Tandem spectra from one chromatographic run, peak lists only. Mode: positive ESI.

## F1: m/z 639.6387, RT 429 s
88.1128; 319 | 264.2651; 70 | 264.2831; 23 | 282.2841; 101 | 534.5330; 278
639.6418; 999

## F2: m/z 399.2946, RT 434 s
55.0546; 45 | 173.0959; 159 | 199.0671; 170 | 256.9633; 459 | 256.9776; 97
299.1637; 261 | 338.9642; 999 | 338.9830; 259 | 382.1927; 118

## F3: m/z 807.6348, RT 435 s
184.0722; 48 | 185.0750; 7 | 579.5361; 59 | 624.5679; 127 | 720.5467; 45
748.4909; 10 | 748.5594; 164 | 807.6313; 999

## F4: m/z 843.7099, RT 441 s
184.0739; 253 | 615.5829; 18 | 660.5338; 19 | 767.6579; 14 | 784.5295; 67
785.5866; 91 | 785.6543; 999 | 796.6298; 12

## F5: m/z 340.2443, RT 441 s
103.0387; 47 | 213.1233; 203 | 323.1360; 250 | 340.2412; 999

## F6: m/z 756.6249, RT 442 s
184.0736; 244 | 236.2359; 310 | 254.2472; 38 | 264.2572; 37 | 282.2812; 22
338.2774; 34 | 363.2914; 22 | 558.5580; 204 | 576.5728; 395 | 594.5928; 43
613.5446; 55 | 613.5658; 46 | 614.5594; 173 | 615.5624; 956 | 738.5695; 36
738.6231; 999

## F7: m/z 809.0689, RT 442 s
86.0980; 32 | 146.9864; 64 | 184.0729; 520 | 506.3664; 94 | 605.5649; 125
624.5713; 184 | 625.5018; 173 | 625.5145; 44 | 625.5260; 44 | 625.5671; 999
748.5625; 48 | 749.5023; 105 | 749.5223; 33 | 749.5605; 986 | 749.5889; 258
750.5140; 43 | 782.6127; 59 | 788.6278; 44

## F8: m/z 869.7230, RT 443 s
184.0738; 219 | 185.0749; 11 | 686.5585; 30 | 782.5687; 50 | 786.5959; 42
809.5440; 19 | 810.5583; 14 | 810.5981; 81 | 811.6103; 397 | 811.6677; 999
869.7155; 166

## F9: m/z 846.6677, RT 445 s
184.0737; 157 | 788.6166; 999

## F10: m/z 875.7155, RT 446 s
184.0734; 117 | 788.6160; 999

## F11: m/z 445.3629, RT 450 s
121.0626; 67 | 133.0827; 28 | 147.0890; 148 | 177.1096; 33 | 185.1202; 50
193.0882; 85 | 278.2216; 41 | 289.2939; 83 | 315.1808; 87 | 316.1760; 174
316.1842; 109 | 341.0180; 68 | 385.3452; 120 | 399.3574; 171 | 414.7819; 100
417.3755; 399 | 427.3585; 76 | 428.3098; 999

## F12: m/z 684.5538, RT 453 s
69.0720; 17 | 161.0901; 25 | 169.1015; 35 | 173.1302; 44 | 208.1223; 38
209.1335; 19 | 227.1809; 90 | 293.2293; 117 | 311.2336; 343 | 337.2795; 37
339.2917; 718 | 361.2928; 25 | 363.2849; 38 | 649.5229; 914 | 667.5100; 83
667.5339; 144 | 667.5565; 102 | 684.5535; 999

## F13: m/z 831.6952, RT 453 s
184.0729; 280 | 185.0720; 6 | 186.0804; 7 | 362.2781; 10 | 648.5124; 26
772.4952; 26 | 772.5461; 11 | 773.6067; 44 | 773.6561; 230 | 831.6912; 999

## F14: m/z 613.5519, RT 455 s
312.2602; 30 | 313.2718; 119 | 314.2781; 147 | 315.2795; 157 | 316.2820; 75
337.2727; 49 | 338.2769; 130 | 339.2800; 155 | 340.2829; 113 | 342.3037; 27
357.0651; 44 | 358.0698; 33 | 576.5051; 88 | 577.5134; 79 | 578.5129; 999
580.1201; 24 | 596.5391; 37 | 613.5515; 642

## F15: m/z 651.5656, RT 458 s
59.0632; 306 | 59.0725; 89 | 184.0777; 30 | 261.1052; 160 | 651.5693; 999

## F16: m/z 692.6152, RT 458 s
100.1132; 250 | 319.1919; 51 | 320.2021; 34 | 375.2156; 18 | 577.5167; 61
632.4457; 48 | 632.4691; 71 | 632.4990; 48 | 692.6144; 999

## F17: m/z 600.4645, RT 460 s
89.0599; 33 | 133.0836; 60 | 177.1096; 116 | 383.3192; 290 | 415.2487; 620
583.4815; 168 | 600.4677; 999

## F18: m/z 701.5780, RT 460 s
184.0655; 281 | 184.0808; 281 | 581.5398; 999

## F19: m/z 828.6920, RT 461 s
184.0721; 485 | 185.0776; 119 | 265.2780; 77 | 629.5685; 165 | 630.6152; 138
645.4903; 306 | 648.6207; 316 | 648.6667; 167 | 666.6366; 473 | 725.4856; 118
768.5183; 999 | 769.4811; 498 | 769.5358; 122 | 770.5798; 81 | 770.6077; 213
776.6006; 112 | 810.6689; 874 | 821.6492; 486

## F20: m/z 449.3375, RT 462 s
59.0646; 350 | 418.8249; 116 | 419.3136; 271 | 419.3342; 116 | 449.3335; 999

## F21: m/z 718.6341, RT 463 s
100.1120; 631 | 184.0714; 999 | 319.1937; 320 | 320.2046; 362 | 321.2118; 272
322.2118; 73 | 658.4643; 207 | 658.4837; 500

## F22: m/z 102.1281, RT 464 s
57.0704; 6 | 58.0684; 16 | 59.9002; 5 | 60.0478; 259 | 60.0838; 214
74.0972; 12 | 102.1299; 999

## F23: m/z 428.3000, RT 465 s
100.1121; 173 | 102.1239; 88 | 165.0872; 445 | 271.1557; 999 | 299.1436; 450

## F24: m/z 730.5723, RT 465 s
184.0709; 15 | 294.3080; 30 | 307.3039; 11 | 307.3155; 23 | 308.2949; 30
313.2750; 8 | 339.2889; 514 | 392.2901; 363 | 589.5415; 88 | 589.5659; 73
730.5728; 999

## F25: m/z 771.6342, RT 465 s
184.0746; 57 | 185.0790; 7 | 264.2717; 29 | 390.3703; 24 | 497.3921; 8
566.5618; 9 | 612.6071; 188 | 630.6194; 581 | 710.5822; 30 | 712.5402; 38
753.6335; 41 | 753.6723; 7 | 771.6304; 999

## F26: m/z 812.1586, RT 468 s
184.0734; 999 | 264.2709; 59 | 626.5906; 147 | 628.5910; 241 | 631.6153; 64
631.6348; 53 | 652.6054; 54 | 750.5897; 56 | 751.5874; 111 | 752.5787; 482
776.6055; 77 | 787.6706; 352 | 788.6743; 279 | 793.6604; 119 | 793.6858; 133
794.6720; 78 | 809.6495; 400 | 812.1559; 408

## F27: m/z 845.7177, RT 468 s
184.0731; 187 | 758.5624; 12 | 758.5876; 14 | 786.6060; 17 | 787.6683; 999
845.7203; 163

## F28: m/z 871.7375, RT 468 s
184.0734; 196 | 784.5869; 18 | 812.5645; 31 | 813.6170; 33 | 813.6837; 999
871.7376; 145

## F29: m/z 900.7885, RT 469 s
184.0720; 717 | 602.3578; 117 | 630.4027; 61 | 813.6199; 58 | 813.6841; 999
840.5815; 81 | 842.6543; 33 | 842.6855; 35 | 900.7818; 70

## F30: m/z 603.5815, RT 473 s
123.1188; 32 | 464.4610; 21 | 530.4766; 22 | 530.5082; 116 | 603.5818; 999

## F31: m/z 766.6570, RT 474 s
184.0744; 188 | 236.2440; 73 | 264.2597; 14 | 264.2747; 78 | 478.3333; 38
581.5360; 67 | 588.5892; 42 | 604.5865; 11 | 604.6143; 32 | 625.5126; 43
766.6561; 999

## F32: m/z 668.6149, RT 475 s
83.0849; 29 | 100.1143; 167 | 295.1929; 63 | 296.2050; 157 | 339.2852; 67
369.3476; 35 | 608.4728; 355 | 668.6237; 999

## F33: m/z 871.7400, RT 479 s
146.9845; 10 | 184.0719; 243 | 688.5641; 11 | 784.5712; 21 | 784.6024; 56
795.6587; 18 | 811.6558; 48 | 812.5351; 18 | 812.5765; 70 | 813.5983; 24
813.6876; 999 | 871.7271; 267

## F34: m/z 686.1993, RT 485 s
147.0574; 5 | 221.0818; 49 | 222.0874; 12 | 223.0750; 12 | 268.9869; 14
281.0534; 7 | 341.0173; 107 | 342.0218; 46 | 343.0128; 92 | 355.0600; 12
355.0785; 43 | 356.0740; 23 | 356.0852; 8 | 357.0720; 98 | 429.0921; 123
430.0752; 43 | 431.0835; 125 | 686.2002; 999

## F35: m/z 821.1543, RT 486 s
184.0844; 30 | 378.3773; 29 | 392.3815; 40 | 547.4072; 47 | 600.6068; 144
618.6080; 149 | 761.6420; 83 | 762.5753; 55 | 762.6068; 96 | 763.5831; 41
801.6796; 42 | 821.1601; 999

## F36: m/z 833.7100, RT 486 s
184.0731; 225 | 185.0674; 27 | 388.2963; 8 | 650.5126; 42 | 650.5445; 48
650.5850; 78 | 650.6284; 25 | 650.6498; 10 | 669.6545; 23 | 671.6717; 15
773.5118; 22 | 774.5085; 134 | 774.5633; 80 | 774.6024; 64 | 798.6613; 17
820.6752; 11 | 830.9755; 17 | 833.7065; 999

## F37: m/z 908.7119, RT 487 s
184.0665; 57 | 184.0810; 67 | 624.3069; 24 | 640.5875; 85 | 764.5912; 435
783.3231; 13 | 813.3892; 27 | 823.6641; 831 | 848.5402; 28 | 850.6675; 999
873.4443; 114 | 908.7238; 665

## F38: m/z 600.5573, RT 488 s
133.0865; 251 | 177.1048; 16 | 177.1161; 16 | 299.2522; 31 | 299.2628; 63
313.2767; 378 | 327.2833; 328 | 341.3015; 33 | 369.3506; 116 | 369.3601; 70
383.3077; 95 | 383.3267; 142 | 415.2506; 613 | 439.3794; 177 | 565.5172; 999
565.5573; 129 | 583.5341; 87

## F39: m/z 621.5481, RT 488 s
149.1269; 55 | 262.2514; 97 | 264.2724; 24 | 339.2864; 304 | 603.5408; 999
603.5909; 295 | 604.4199; 111 | 604.4375; 111 | 621.5447; 412

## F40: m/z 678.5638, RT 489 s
88.1119; 73 | 263.2340; 42 | 369.3411; 50 | 379.2896; 354 | 381.3016; 999
383.3113; 254 | 461.3475; 251 | 517.4226; 266 | 573.4813; 186 | 580.5491; 469
601.5198; 350 | 618.1849; 258 | 678.5546; 864

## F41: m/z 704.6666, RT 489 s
59.0654; 47 | 184.0734; 792 | 185.0760; 83 | 317.2089; 36 | 369.3506; 292
370.3535; 117 | 704.6652; 999

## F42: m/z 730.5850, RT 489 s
184.0716; 48 | 369.3479; 45 | 420.3438; 72 | 730.5757; 999

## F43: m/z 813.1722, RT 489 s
86.0982; 25 | 125.0006; 65 | 184.0725; 999 | 185.0790; 88 | 264.2678; 137
629.5859; 68 | 632.6351; 338 | 783.0632; 30 | 794.6755; 38 | 794.7021; 89
794.7209; 76 | 795.6873; 198 | 801.6718; 206 | 801.7303; 46 | 802.7118; 61
813.1688; 300

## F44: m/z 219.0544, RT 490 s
54.9853; 251 | 98.9767; 884 | 158.9983; 329 | 159.0343; 999

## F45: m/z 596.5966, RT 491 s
155.0740; 22 | 217.1938; 19 | 238.2578; 20 | 256.2669; 29 | 337.2776; 81
337.2983; 24 | 340.3640; 24 | 369.3538; 247 | 369.3818; 25 | 536.4290; 41
560.5930; 114 | 561.5221; 101 | 578.5123; 32 | 578.5797; 521 | 579.3936; 42
579.4712; 85 | 579.5023; 21 | 596.5989; 999

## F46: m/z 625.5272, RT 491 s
59.0631; 168 | 147.0642; 101 | 184.0725; 76 | 207.0353; 58 | 207.0437; 46
208.0324; 116 | 221.0784; 64 | 221.0921; 88 | 222.0768; 100 | 257.1214; 284
281.0544; 27 | 295.1056; 138 | 296.1003; 42 | 369.1282; 31 | 487.3568; 53
590.5092; 33 | 608.3907; 40 | 625.5308; 999

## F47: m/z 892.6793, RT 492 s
162.9552; 7 | 184.0730; 116 | 764.5861; 10 | 809.5939; 15 | 831.6389; 10
833.5592; 15 | 833.6020; 20 | 834.6047; 10 | 848.5928; 20 | 857.7181; 15
874.5919; 21 | 892.6748; 999

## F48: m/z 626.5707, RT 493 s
265.2446; 12 | 313.2659; 27 | 325.2831; 13 | 327.2862; 119 | 339.2871; 111
353.2961; 30 | 591.5281; 999 | 609.5452; 30 | 626.5663; 193

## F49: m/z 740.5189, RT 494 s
203.1683; 105 | 282.2830; 999 | 350.3415; 69 | 361.2787; 724 | 369.3500; 47
681.5060; 96

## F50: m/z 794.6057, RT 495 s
124.9971; 9 | 132.1413; 14 | 166.0575; 5 | 184.0734; 119 | 264.2673; 63
521.3805; 6 | 614.6243; 38 | 616.6409; 7 | 632.6250; 31 | 653.5480; 10
711.3035; 14 | 734.5657; 14 | 735.4856; 21 | 735.5300; 45 | 759.3569; 14
794.6021; 999

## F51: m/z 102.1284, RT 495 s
58.0683; 26 | 60.0472; 269 | 60.0840; 271 | 74.0996; 18 | 102.1298; 999

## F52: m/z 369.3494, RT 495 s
127.0950; 78 | 147.1143; 112 | 155.0840; 259 | 189.1586; 48 | 240.1308; 72
369.3529; 999

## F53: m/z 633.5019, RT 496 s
264.2693; 45 | 633.5045; 999

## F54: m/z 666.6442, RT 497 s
59.0625; 13 | 311.2977; 82 | 311.3189; 45 | 337.2774; 77 | 337.2856; 85
342.3123; 62 | 367.2919; 64 | 369.3395; 315 | 430.3862; 105 | 448.3858; 80
631.5634; 999 | 631.6055; 63 | 648.5480; 64 | 648.6027; 54 | 648.6313; 171
649.5477; 64

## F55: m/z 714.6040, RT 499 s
135.1100; 28 | 147.1196; 19 | 161.1322; 20 | 161.1411; 10 | 215.1764; 12
217.1941; 35 | 273.2697; 26 | 287.2735; 27 | 313.2795; 14 | 369.3530; 999
714.6041; 682

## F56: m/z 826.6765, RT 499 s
184.0727; 175 | 185.0780; 5 | 614.6428; 7 | 632.6390; 8 | 654.6092; 14
654.6345; 8 | 767.5436; 7 | 767.6033; 13 | 778.6127; 29 | 815.6998; 165
816.7028; 10 | 826.6695; 999

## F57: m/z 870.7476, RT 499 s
59.0648; 22 | 184.0741; 82 | 185.0753; 8 | 264.2658; 22 | 614.6283; 44
632.6395; 76 | 654.6204; 10 | 794.6646; 28 | 794.6888; 76 | 811.5638; 17
812.6143; 241 | 812.6883; 89 | 837.6819; 34 | 838.6964; 11 | 839.6981; 11
852.7421; 29 | 870.7483; 999

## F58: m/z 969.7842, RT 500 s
59.0598; 31 | 184.0749; 13 | 838.6943; 9 | 868.6674; 37 | 969.7836; 999

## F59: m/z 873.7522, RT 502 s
184.0730; 199 | 519.4081; 12 | 786.6064; 58 | 814.5628; 35 | 814.5874; 27
815.7000; 999 | 873.7486; 174

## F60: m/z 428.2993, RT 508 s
88.1114; 103 | 88.1197; 27 | 100.1109; 22 | 102.1269; 177 | 118.9187; 80
121.0646; 72 | 165.0879; 19 | 271.1576; 253 | 299.1419; 126 | 383.2851; 86
428.2980; 999

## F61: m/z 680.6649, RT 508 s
59.0633; 114 | 369.3487; 117 | 381.2962; 201 | 383.1395; 69 | 383.3146; 505
407.3126; 427 | 409.3317; 89 | 435.3481; 209 | 463.3823; 136 | 495.2682; 175
519.4470; 87 | 551.3214; 236 | 575.5031; 466 | 603.5388; 113 | 607.3925; 235
645.5449; 67 | 663.4523; 999 | 680.6656; 996

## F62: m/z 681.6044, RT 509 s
59.0616; 164 | 369.3603; 130 | 381.3062; 102 | 383.3130; 171 | 384.3185; 228
407.3224; 189 | 408.3176; 289 | 435.3508; 91 | 436.3394; 73 | 464.3944; 137
496.2773; 240 | 552.3259; 140 | 575.5090; 83 | 576.5013; 519 | 604.5547; 85
608.3951; 226 | 608.4367; 71 | 664.4581; 999

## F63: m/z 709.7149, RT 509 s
59.0654; 22 | 88.1130; 310 | 236.2366; 25 | 341.2238; 9 | 413.2713; 19
604.5680; 23 | 604.5988; 131 | 604.6192; 35 | 622.5961; 59 | 622.6143; 70
664.4345; 12 | 709.7172; 999

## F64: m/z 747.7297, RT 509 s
161.1319; 80 | 184.0733; 165 | 185.0748; 56 | 262.2510; 139 | 264.2674; 60
343.2252; 54 | 369.3543; 425 | 370.3563; 436 | 430.3310; 43 | 433.3471; 78
600.6219; 178 | 612.5942; 46 | 612.6152; 92 | 630.6169; 999 | 646.5243; 42
648.6316; 303 | 687.5929; 150 | 747.7327; 303

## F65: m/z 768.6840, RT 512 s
88.1125; 128 | 184.0721; 109 | 269.2288; 12 | 310.3100; 186 | 311.3131; 17
361.2769; 102 | 389.2982; 10 | 627.5259; 79 | 686.5859; 13 | 750.5395; 57
766.1284; 20 | 768.6813; 999

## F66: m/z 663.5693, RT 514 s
278.2817; 311 | 279.2898; 177 | 296.2937; 28 | 369.3510; 244 | 383.1355; 43
439.2032; 148 | 439.2184; 34 | 495.2281; 37 | 495.2722; 409 | 551.3131; 58
551.3326; 227 | 607.3935; 340 | 626.6115; 27 | 627.6136; 41 | 627.6387; 100
644.6353; 83 | 645.6353; 999 | 663.5701; 608

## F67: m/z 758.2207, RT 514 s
73.0460; 7 | 147.0645; 22 | 184.0745; 23 | 207.0288; 17 | 221.0836; 35
267.0028; 8 | 281.0514; 125 | 324.9912; 6 | 326.9733; 10 | 341.0194; 89
355.0688; 54 | 415.0405; 34 | 429.0890; 78 | 475.0009; 5 | 489.0516; 14
503.1061; 102 | 758.2184; 999

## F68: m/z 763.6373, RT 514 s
59.0617; 185 | 100.1109; 66 | 101.1114; 115 | 102.1302; 83 | 184.0744; 999
185.0768; 223 | 186.0708; 89 | 281.0472; 110 | 335.2110; 150 | 344.0062; 91
761.1760; 181

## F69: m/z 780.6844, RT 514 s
100.1129; 44 | 146.9799; 75 | 184.0771; 152 | 361.2766; 45 | 575.4792; 56
575.5086; 152 | 577.5179; 57 | 597.4820; 656 | 721.4680; 999 | 745.5679; 64
745.6038; 153 | 780.6817; 954

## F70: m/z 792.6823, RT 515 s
88.1138; 318 | 184.0722; 294 | 308.2988; 354 | 310.3001; 153 | 387.3051; 34
493.3936; 290 | 733.4988; 283 | 792.6761; 999

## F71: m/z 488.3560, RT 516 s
133.0850; 54 | 165.0952; 60 | 277.2117; 287 | 427.8272; 130 | 471.3380; 632
488.3617; 999

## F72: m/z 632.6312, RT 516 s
263.2560; 42 | 264.2684; 13 | 266.2800; 148 | 268.2957; 13 | 284.2958; 57
366.3639; 19 | 614.6222; 247 | 632.6277; 999

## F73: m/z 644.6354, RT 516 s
89.0583; 89 | 133.0851; 180 | 177.1044; 63 | 177.1170; 79 | 264.2748; 115
278.2799; 246 | 282.2815; 40 | 459.2786; 474 | 627.4657; 178 | 644.6296; 999

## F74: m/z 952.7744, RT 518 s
185.1364; 71 | 293.2154; 224 | 575.5051; 971 | 599.5251; 288 | 601.5199; 256
625.5085; 196 | 631.4875; 525 | 631.5079; 127 | 655.4866; 201 | 851.6855; 343
899.7141; 470 | 917.7205; 475 | 935.7406; 999

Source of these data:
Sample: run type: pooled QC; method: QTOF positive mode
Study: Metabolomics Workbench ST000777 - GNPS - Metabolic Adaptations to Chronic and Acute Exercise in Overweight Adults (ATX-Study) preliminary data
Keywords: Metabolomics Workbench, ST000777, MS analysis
